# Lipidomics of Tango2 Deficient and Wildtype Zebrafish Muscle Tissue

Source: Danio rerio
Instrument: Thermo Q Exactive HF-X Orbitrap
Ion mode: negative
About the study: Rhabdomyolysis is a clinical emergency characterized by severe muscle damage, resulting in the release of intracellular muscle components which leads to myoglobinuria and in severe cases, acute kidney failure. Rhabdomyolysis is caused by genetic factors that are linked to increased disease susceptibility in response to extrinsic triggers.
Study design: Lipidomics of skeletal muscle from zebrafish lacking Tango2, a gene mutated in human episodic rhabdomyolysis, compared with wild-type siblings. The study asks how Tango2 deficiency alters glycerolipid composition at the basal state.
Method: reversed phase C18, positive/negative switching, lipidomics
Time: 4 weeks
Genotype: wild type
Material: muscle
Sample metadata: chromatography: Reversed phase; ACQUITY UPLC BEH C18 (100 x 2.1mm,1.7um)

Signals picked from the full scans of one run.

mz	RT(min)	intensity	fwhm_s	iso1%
325.1845	11.24	3.6e5	15	-
367.0352	11.24	3.0e5	10	-
1261.8187	11.26	2.4e6	6	68
815.6320	11.26	2.3e6	9	-
755.6103	11.26	2.1e6	9	-
802.5624	11.26	1.5e6	5	-
818.5348	11.26	1.5e6	5	61
552.5377	11.26	1.2e6	6	-
926.6538	11.26	1.0e6	6	68
598.5430	11.26	9.8e5	9	40
1510.1233	11.26	9.7e5	6	-
937.4816	11.26	8.5e5	8	73
464.3153	11.26	8.5e5	9	-
681.5342	11.26	7.6e5	17	-
808.5174	11.26	7.1e5	27	-
1524.1521	11.26	6.6e5	4	-
446.3050	11.26	6.5e5	6	-
303.2333	11.26	5.8e5	6	-
1486.1267	11.26	5.8e5	5	-
896.6402	11.26	4.5e5	8	-
864.5216	11.26	4.3e5	10	-
431.0124	11.26	4.3e5	5	-
849.5540	11.26	3.0e5	5	-
663.6320	11.29	1.8e6	6	47
782.6159	11.29	1.7e6	8	52
1478.1050	11.29	6.7e5	5	-
894.6261	11.29	6.2e5	20	-
742.5773	11.29	5.7e5	10	-
1460.1115	11.29	5.5e5	6	-
461.0034	11.29	3.4e5	14	-
667.5192	11.29	3.1e5	9	-
596.5643	11.31	1.7e6	6	33
672.5631	11.31	1.5e6	5	50
914.6419	11.31	1.3e6	6	55
1103.7632	11.31	1.1e6	13	-
802.6010	11.31	7.5e5	5	-
642.5706	11.31	6.1e5	5	-
535.7941	11.31	4.2e5	17	-
1235.8024	11.33	2.7e6	5	61
853.6477	11.33	7.7e5	10	-
